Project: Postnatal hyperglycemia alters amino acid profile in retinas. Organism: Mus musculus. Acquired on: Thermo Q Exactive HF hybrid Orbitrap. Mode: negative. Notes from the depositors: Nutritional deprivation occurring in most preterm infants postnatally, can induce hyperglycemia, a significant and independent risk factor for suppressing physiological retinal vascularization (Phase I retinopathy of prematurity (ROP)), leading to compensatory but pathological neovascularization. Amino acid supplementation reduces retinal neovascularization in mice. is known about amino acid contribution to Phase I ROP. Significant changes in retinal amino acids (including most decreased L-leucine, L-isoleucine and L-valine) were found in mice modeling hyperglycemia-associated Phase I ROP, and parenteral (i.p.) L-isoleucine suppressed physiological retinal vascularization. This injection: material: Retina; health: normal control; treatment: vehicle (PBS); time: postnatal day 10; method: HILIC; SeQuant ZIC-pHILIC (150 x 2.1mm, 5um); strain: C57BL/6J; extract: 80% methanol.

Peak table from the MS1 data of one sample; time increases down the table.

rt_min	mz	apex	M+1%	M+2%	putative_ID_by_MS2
0.11	311.168	6.7e5	-	-
0.11	325.184	5.1e5	-	-
0.13	84.008	2.6e6	3	-
0.13	112.050	2.5e6	4	-
0.13	255.232	1.6e6	16	-
0.13	73.028	1.5e6	-	-
0.13	102.055	1.3e6	4	-
0.13	134.046	8.1e5	4	-
0.13	283.264	5.4e5	18	-
0.13	91.039	4.3e5	-	-
0.13	199.169	2.8e5	14	-
0.13	137.103	2.7e5	-	-
0.13	185.154	2.5e5	13	-
0.13	96.969	2.0e5	-	-
0.13	130.086	1.9e5	-	-
0.15	215.009	7.5e5	9	-
0.15	80.964	2.9e5	-	-
0.15	146.024	2.7e5	-	-
0.15	219.175	2.2e5	24	-
0.15	93.033	2.0e5	-	-
0.18	93.000	1.7e5	-	-
0.21	162.959	2.2e5	-	-
0.24	116.927	2.9e5	-	-
0.35	131.035	2.4e5	-	-
0.47	131.035	2.4e5	-	-
0.53	136.050	5.3e5	-	-
0.53	175.062	2.7e5	-	-
0.87	172.957	2.1e5	-	-
0.92	130.040	4.3e5	-	-
1.23	145.051	1.0e6	-	-
1.23	91.029	8.3e5	-	-
1.23	163.061	7.3e5	-	-
1.23	131.035	6.2e5	-	-
1.23	92.024	6.1e5	-	-
1.23	82.040	5.3e5	-	-
1.23	110.035	4.7e5	-	-
1.23	159.067	4.0e5	-	-
1.23	122.035	3.7e5	-	-
1.23	147.066	3.1e5	6	-
1.23	134.035	3.1e5	-	-
1.23	124.050	2.8e5	5	-
1.23	177.077	2.6e5	-	-
1.23	138.066	2.6e5	6	-
1.23	111.055	2.0e5	-	-
1.23	108.019	1.8e5	-	-
1.25	106.040	1.1e7	5	-
1.25	132.055	1.1e6	-	-
1.25	133.051	6.1e5	5	11
1.25	148.050	5.2e5	6	-
1.25	120.056	4.8e5	-	-
1.25	121.051	4.7e5	-	-
1.25	157.051	4.2e5	5	-
1.25	150.066	4.2e5	6	-
1.25	186.078	4.2e5	8	-
1.25	123.055	3.3e5	-	-
1.25	105.045	3.2e5	-	-
1.25	118.040	2.7e5	-	-
1.25	162.066	2.5e5	-	-
1.25	189.077	2.1e5	-	-
1.32	107.035	3.8e6	3	-
1.75	188.938	2.0e5	-	-
1.84	228.931	1.9e5	-	-
1.91	81.045	2.0e5	-	-
2.13	94.979	1.4e6	-	-
2.20	90.009	1.7e5	-	-
2.36	834.530	2.8e5	48	16
2.36	885.551	2.7e5	54	15
2.43	790.541	1.9e5	55	-
2.49	165.040	2.9e5	-	-
2.49	239.059	2.4e5	6	9
2.52	325.184	8.1e5	17	-
2.52	339.199	3.8e5	18	3
2.52	820.572	2.7e5	49	15
2.54	311.168	1.9e6	17	4
2.54	297.153	1.2e6	15	4
2.58	283.264	6.7e5	18	-
2.58	327.233	6.4e5	24	3
2.58	792.541	1.7e5	47	-
2.60	281.248	4.2e5	19	-
2.60	305.175	2.5e5	22	-
2.63	255.232	1.3e6	16	-
2.63	374.245	4.0e5	22	-
2.63	303.233	3.9e5	20	-
2.63	794.557	2.5e5	-	-
2.63	253.217	2.4e5	18	-
2.63	329.047	2.2e5	-	-
2.65	257.175	3.5e5	16	-
2.65	227.201	2.3e5	15	-
2.65	223.170	2.1e5	17	-
2.71	293.176	3.7e6	17	1
2.71	221.154	2.1e5	15	-
2.71	236.105	1.9e5	13	-
2.73	199.169	6.4e5	11	-
2.73	299.201	5.4e5	21	-
2.80	171.138	7.6e5	8	-
2.88	157.122	2.0e6	9	-
2.90	165.040	3.8e5	4	5
2.90	227.122	2.7e5	11	4
2.93	173.024	4.6e5	3	2
2.93	94.996	1.8e5	-	-
3.00	143.107	4.2e5	7	-
3.00	182.009	2.1e5	7	-
3.13	151.039	5.3e5	-	-
3.15	129.091	2.8e5	5	-
3.17	199.076	9.2e5	12	-
3.17	164.977	3.3e5	4	4
3.26	237.124	2.0e5	-	-
3.28	115.075	5.4e5	-	-
3.28	174.058	2.5e5	-	-
3.28	129.054	1.8e5	-	-
3.28	236.092	1.7e5	-	-
3.30	112.984	5.1e8	2	-
3.30	68.984	3.7e5	-	-
3.30	69.005	3.1e5	-	-
3.30	113.315	1.7e5	-	-
3.30	202.108	1.6e5	-	-
3.30	112.655	1.6e5	-	-
3.33	68.994	3.1e7	1	-
3.33	226.978	6.5e6	4	-
3.33	112.962	4.4e6	3	-
3.33	146.024	2.6e5	-	-
3.36	174.985	7.2e6	3	-
3.36	69.005	3.9e5	-	-
3.36	213.963	2.0e5	-	-
3.36	222.847	1.8e5	-	-
3.38	113.006	5.1e6	3	-
3.40	113.007	2.7e6	5	-
3.40	132.055	1.5e6	-	-
3.40	145.051	1.0e6	-	-
3.40	109.040	8.9e5	-	-
3.40	163.061	7.8e5	-	-
3.40	131.035	7.3e5	-	-
3.40	186.078	5.9e5	-	-
3.40	159.066	5.4e5	-	-
3.40	148.050	5.4e5	-	-
3.40	122.035	5.2e5	-	-
3.40	171.067	5.2e5	-	-
3.40	150.066	4.7e5	-	-
3.40	136.050	4.4e5	-	-
3.40	157.051	4.3e5	-	-
3.40	147.066	4.2e5	-	-
3.40	198.078	3.6e5	-	-
3.40	189.077	3.1e5	-	-
3.40	149.046	3.1e5	-	-
3.40	162.066	3.0e5	-	-
3.40	177.077	2.9e5	-	-
3.40	202.072	2.6e5	-	-
3.40	172.062	2.5e5	-	-
3.40	216.088	2.5e5	-	-
3.40	225.089	2.4e5	-	-
3.40	190.072	2.3e5	-	-
3.40	161.046	2.3e5	-	-
3.40	90.009	2.1e5	-	-
3.40	122.966	1.6e5	-	-
3.43	113.006	4.0e6	3	-
3.45	137.023	2.6e5	-	-
3.45	188.938	2.1e5	-	-
3.50	112.963	2.9e6	-	-
3.50	228.931	1.9e5	-	-
3.52	121.028	2.8e5	-	-
3.52	162.959	2.0e5	-	-
3.54	112.963	1.1e6	-	-
3.57	132.056	8.3e5	-	-
3.57	150.001	7.8e5	7	3
3.57	145.051	7.7e5	-	-
3.57	163.061	5.2e5	-	-
3.57	131.035	5.1e5	-	-
3.57	121.051	4.2e5	-	-
3.57	136.050	3.6e5	-	-
3.57	120.056	3.5e5	-	-
3.57	186.078	3.4e5	-	-
3.57	148.050	3.4e5	-	-
3.57	171.067	3.1e5	-	-
3.57	150.066	2.7e5	-	-
3.57	159.067	2.7e5	-	-
3.57	122.035	2.6e5	-	-
3.57	147.066	2.3e5	-	-
3.57	175.061	2.2e5	-	-
3.57	124.050	2.2e5	-	-
3.57	177.077	1.9e5	-	-
3.57	189.077	1.6e5	-	-
3.57	213.089	1.6e5	-	-
3.59	106.040	9.4e6	5	-
3.59	107.035	3.2e6	-	-
3.59	134.035	1.9e5	-	-
3.59	108.019	1.8e5	-	-
3.59	138.066	1.7e5	-	-
3.61	149.000	2.2e5	-	-
3.66	113.006	2.7e5	-	-
3.72	165.978	2.7e6	6	8
3.95	118.040	2.0e5	-	-
3.95	130.040	1.9e5	-	-
3.97	123.055	2.0e5	-	-
4.07	134.046	5.1e5	-	-
4.16	114.935	2.1e5	-	-
4.18	101.060	2.2e5	-	-
4.27	121.029	2.0e5	-	-
4.36	121.028	2.2e5	-	-
4.38	190.053	3.0e5	-	-
4.45	121.040	3.9e6	6	-
4.45	241.082	5.1e5	10	-
4.46	109.039	9.7e5	4	-
4.46	125.034	7.8e5	-	-
4.46	83.024	7.8e5	-	-
4.46	91.029	4.4e5	-	-
4.46	133.051	4.2e5	-	-
4.46	136.050	2.9e5	6	-
4.46	110.035	2.9e5	-	-
4.46	105.045	1.7e5	-	-
4.53	92.024	4.4e5	-	-
4.53	82.040	3.7e5	-	-
4.55	131.035	3.3e5	-	-
4.65	117.055	3.1e5	4	-
4.76	151.050	4.8e5	6	-
4.78	146.027	3.5e5	-	-
5.12	87.044	2.4e5	-	-
5.15	137.034	3.5e5	5	-
5.17	133.991	6.6e5	2	4
5.31	227.067	6.4e5	9	2
5.31	177.022	1.8e5	-	-
5.41	394.092	2.6e5	13	4
5.53	166.017	5.4e6	3	4
5.53	100.984	5.5e5	-	-
5.53	112.022	2.4e5	-	-
5.53	144.974	1.7e5	-	-
5.59	111.019	5.8e6	-	-
5.77	103.039	1.4e6	3	-
5.77	172.957	3.3e5	-	-
5.89	87.008	3.3e5	2	-
5.91	189.033	2.4e5	7	4
5.96	132.011	1.6e6	4	4
6.00	131.035	2.5e5	10	-
6.07	110.975	1.7e5	-	-
6.09	218.103	4.7e6	9	1
6.11	240.085	1.9e5	9	-
6.18	134.046	1.3e6	5	-
6.18	73.028	5.3e5	3	-
6.18	124.006	4.2e5	-	-
6.18	129.018	2.0e5	-	-
6.25	131.035	1.7e5	-	-
6.42	82.953	1.3e6	-	-
6.42	130.050	5.3e5	-	-
6.42	84.950	4.6e5	-	-
6.45	181.050	1.4e6	8	1
6.45	112.050	3.6e5	3	-
6.45	105.935	1.8e5	-	-
6.47	327.023	1.6e6	9	31
6.50	166.017	3.3e6	4	4
6.55	410.087	1.3e6	12	4
6.57	425.120	3.4e5	22	3
6.57	327.044	2.3e5	-	-
6.59	196.028	1.4e6	5	4
6.59	265.044	4.9e5	9	-
6.59	440.098	3.6e5	13	4
6.59	509.114	2.6e5	24	5
6.62	178.017	1.1e6	5	4
6.62	422.087	2.4e5	13	6
6.62	123.901	1.8e5	-	-
6.67	111.019	1.8e7	4	-
6.67	487.132	2.5e6	18	3
6.70	243.062	1.2e7	9	1
6.72	103.039	4.2e6	4	-
6.72	279.038	7.6e5	8	28
6.72	111.040	1.7e5	-	-
6.75	306.058	1.1e6	-	-
6.78	401.082	3.2e5	13	-
6.80	408.141	1.1e6	18	2
6.80	404.131	3.4e5	15	-
6.80	418.168	2.6e5	10	-
6.80	89.038	1.6e5	-	-
6.83	164.071	5.3e6	8	-
6.85	379.100	4.5e6	14	1
6.85	174.098	1.3e6	-	-
6.85	245.077	1.9e5	-	-
6.87	341.079	1.7e5	14	-
6.90	89.023	8.7e7	-	-
6.90	135.058	3.0e5	-	-
6.92	135.001	2.3e5	-	-
6.94	92.024	5.4e5	-	-
6.94	136.027	3.9e5	5	-
6.96	135.030	3.4e7	5	-
6.96	160.060	8.7e5	-	-
6.96	83.024	2.2e5	-	-
7.01	293.051	1.7e6	11	-
7.01	271.069	3.9e5	10	-
7.01	135.002	3.0e5	-	-
7.01	451.072	2.3e5	-	-
7.03	89.038	2.5e6	-	-
7.03	87.008	3.3e5	-	-
7.05	270.975	2.4e5	-	-
7.07	189.057	2.9e5	-	-
7.07	71.013	1.9e5	-	-
7.09	187.041	7.5e6	6	1
7.09	288.986	5.3e5	-	-
7.09	221.012	3.5e5	-	-
7.11	89.023	2.3e8	3	1
7.11	186.045	1.8e6	-	-
7.11	87.008	3.7e5	-	-
7.13	106.040	4.2e6	-	-
7.13	109.039	3.9e5	-	-
7.13	163.061	2.2e5	-	-
7.13	146.045	2.1e5	-	-
7.13	110.035	1.7e5	-	-
7.13	131.035	1.6e5	-	-
7.15	89.008	2.4e6	3	-
7.15	107.035	1.5e6	-	-
7.15	157.012	7.5e5	7	-
7.15	91.039	4.6e5	-	-
7.15	315.033	3.5e5	-	-
7.15	145.051	2.8e5	-	-
7.15	136.050	2.1e5	-	-
7.19	172.957	3.7e5	-	-
7.21	197.005	1.9e5	-	-
7.21	220.008	1.9e5	-	-
7.23	89.008	9.1e5	-	-
7.25	152.001	1.7e5	-	-
7.28	89.008	3.7e5	-	-
7.28	105.935	1.6e5	-	-
7.30	235.953	3.5e5	-	-
7.32	123.901	1.8e5	-	-
7.34	146.965	3.0e6	0	1
7.36	306.058	7.2e5	8	-
7.41	130.086	5.4e6	6	-
7.41	137.103	1.0e6	-	-
7.41	217.082	5.1e5	7	-
7.41	193.071	2.8e5	6	-
7.41	280.078	1.8e5	8	-
7.43	103.014	7.5e5	2	-
7.51	84.008	3.0e5	-	-
7.53	330.069	3.0e6	10	2
7.56	266.995	3.0e5	8	-
7.56	155.009	1.8e5	-	-
7.58	396.116	5.7e5	15	-
7.58	119.034	4.5e5	4	-
7.58	264.109	3.2e5	-	-
7.58	160.097	1.7e5	11	-
7.61	128.034	1.7e7	5	1
7.61	268.071	6.1e5	-	-
7.61	470.189	4.9e5	18	4
7.61	267.153	3.6e5	12	-
7.61	202.108	2.5e5	10	-
7.61	134.048	1.9e5	-	-
7.61	158.118	1.7e5	9	-
7.63	135.030	1.1e7	5	-
7.65	267.073	5.4e7	11	1
7.68	535.154	3.4e6	19	3	C20H23N8O10-
7.68	160.060	4.0e5	6	-
7.68	92.024	2.2e5	6	-
7.70	266.993	3.5e5	11	-
7.70	351.056	2.0e5	13	-
7.72	289.055	2.6e5	14	-
7.77	557.136	2.0e5	22	-
7.82	131.089	1.9e5	-	-
7.84	137.103	1.1e6	-	-
7.86	178.071	3.8e5	6	-
7.86	116.070	2.1e5	5	-
7.88	187.071	8.2e5	7	-
7.88	215.837	3.9e5	-	-
7.91	126.018	1.7e5	6	-
7.91	217.835	1.7e5	-	-
7.94	106.040	2.4e6	4	1
7.94	126.904	2.0e6	-	-
7.94	107.035	8.3e5	3	29
7.94	144.029	4.6e5	5	-
7.94	132.056	2.0e5	-	-
7.94	145.051	1.7e5	-	-
7.97	83.024	2.3e5	-	-
8.02	146.045	4.5e6	5	104
8.02	176.001	1.8e5	5	5
8.04	203.067	1.6e5	8	-
8.07	137.034	7.1e5	7	-
8.07	150.038	1.8e5	5	-
8.10	119.034	1.4e6	4	3
8.10	154.056	1.1e6	-	-
8.12	203.082	6.5e6	11	-
8.12	225.064	3.9e5	-	-
8.12	429.154	1.9e5	23	-
8.14	189.040	5.6e6	7	1
8.14	124.990	4.4e6	2	4
8.18	185.021	2.8e5	3	-
8.18	317.018	2.2e5	9	4
8.23	189.076	1.6e5	8	-
8.25	172.957	5.1e5	-	-
8.30	103.014	7.7e5	1	-
8.30	155.045	3.4e5	4	11
8.39	242.078	2.5e6	9	1
8.39	110.035	3.7e5	5	-
8.42	151.025	3.6e6	5	-
8.55	243.062	1.4e6	9	1
8.55	163.060	9.8e5	5	1
8.65	133.014	3.3e5	-	-
8.67	150.041	1.0e7	5	-
8.67	301.091	3.5e5	10	-
8.67	151.038	1.8e5	5	-
8.69	191.019	4.4e6	6	1
8.69	323.073	4.5e5	9	-
8.71	129.018	2.5e6	4	-
8.71	172.023	5.2e5	5	-
8.71	152.995	2.0e5	4	-
8.73	383.047	2.3e5	-	-
